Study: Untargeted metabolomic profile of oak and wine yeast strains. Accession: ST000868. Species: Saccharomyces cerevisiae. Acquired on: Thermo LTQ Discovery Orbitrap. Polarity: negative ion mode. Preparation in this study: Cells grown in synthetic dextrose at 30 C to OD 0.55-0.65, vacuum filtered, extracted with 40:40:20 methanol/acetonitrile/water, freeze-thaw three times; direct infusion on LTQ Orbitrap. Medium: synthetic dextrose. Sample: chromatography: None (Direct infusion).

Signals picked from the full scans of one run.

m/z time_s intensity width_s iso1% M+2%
71.014 9 2.8e5 15 - -
234.883 9 1.2e5 7 - -
184.986 9 3.7e4 3 - -
314.877 9 3.5e4 6 - -
496.044 9 3.2e4 7 - -
356.959 9 3.1e4 3 - -
254.221 9 2.9e4 7 - -
96.960 10 1.3e7 4 - -
232.883 10 3.2e6 8 - -
194.928 10 3.1e6 6 - -
255.233 10 8.2e5 12 - -
98.956 10 5.7e5 8 - -
89.025 10 5.6e5 14 - -
655.462 10 4.7e5 4 - -
368.807 10 4.7e5 8 - -
216.910 10 4.6e5 9 - -
655.619 10 2.9e5 4 - -
196.923 10 2.7e5 6 - -
91.040 10 2.6e5 10 - -
655.384 10 2.5e5 3 - -
655.557 10 2.4e5 2 - -
281.249 10 2.0e5 10 - -
325.184 10 1.5e5 9 - -
352.833 10 1.3e5 8 - -
87.009 10 1.2e5 13 - -
504.729 10 1.1e5 7 - -
97.960 10 1.1e5 8 - -
215.033 10 9.7e4 10 - -
466.774 10 9.5e4 6 - -
163.889 10 7.1e4 6 - -
72.825 10 5.9e4 5 - -
265.148 10 5.6e4 5 - -
488.756 10 5.3e4 6 - -
506.726 10 5.0e4 4 - -
339.200 10 4.8e4 6 - -
272.089 10 4.6e4 12 - -
485.863 10 4.4e4 5 - -
419.591 10 2.8e4 3 - -
655.593 10 4.8e5 3 - -
655.500 10 3.6e5 2 - -
655.676 10 3.0e5 3 - -
655.359 10 1.5e5 5 - -
655.300 10 1.2e5 4 - -
163.898 10 1.1e5 3 - -
98.965 10 1.0e5 7 - -
163.893 10 7.6e4 8 - -
72.851 10 6.5e4 7 - -
72.828 10 6.5e4 2 - -
421.227 10 6.0e4 7 - -
163.862 10 5.9e4 4 - -
130.088 10 5.2e4 13 - -
88.041 10 4.9e4 13 - -
72.822 10 4.5e4 4 - -
72.834 10 4.2e4 2 - -
170.893 10 3.1e4 4 - -
163.948 11 1.4e5 3 - -
272.056 11 8.7e4 11 - -
163.943 11 8.7e4 2 - -
163.977 11 7.6e4 12 - -
404.044 11 7.4e4 5 - -
655.223 11 7.3e4 6 - -
679.669 11 5.3e4 5 - -
312.172 11 4.2e4 8 - -
75.009 11 3.5e4 10 - -
72.896 11 7.4e4 3 - -
164.017 11 6.5e4 7 - -
164.043 11 5.6e4 7 - -
72.899 11 5.4e4 7 - -
434.928 11 4.9e4 10 - -
81.953 11 3.7e4 8 - -
656.087 12 1.9e5 3 - -
254.865 12 3.9e4 12 - -
96.961 12 8.6e6 3 - -
495.042 12 2.2e5 11 - -
326.648 12 1.7e5 4 - -
216.919 12 5.3e4 7 - -
118.942 12 3.2e4 2 - -
277.023 12 7.4e5 6 - -
194.937 12 6.5e5 10 - -
232.893 12 3.2e5 12 - -
655.567 12 2.6e5 5 - -
450.902 12 2.2e5 8 - -
59.014 12 1.9e5 9 - -
119.035 12 1.9e5 14 - -
306.076 12 1.8e5 12 - -
224.948 12 1.8e5 10 - -
655.479 12 1.6e5 4 - -
143.035 12 1.5e5 18 - -
270.839 12 1.4e5 8 - -
102.056 12 1.4e5 9 - -
406.763 12 8.4e4 6 - -
354.152 12 5.8e4 7 - -
127.052 12 3.6e4 6 - -
146.046 13 5.2e5 12 - -
78.959 13 1.5e5 13 - -
254.958 13 1.1e5 10 - -
163.924 13 1.0e5 5 - -
72.860 13 7.6e4 4 - -
281.969 13 7.0e4 10 - -
163.965 13 6.7e4 7 - -
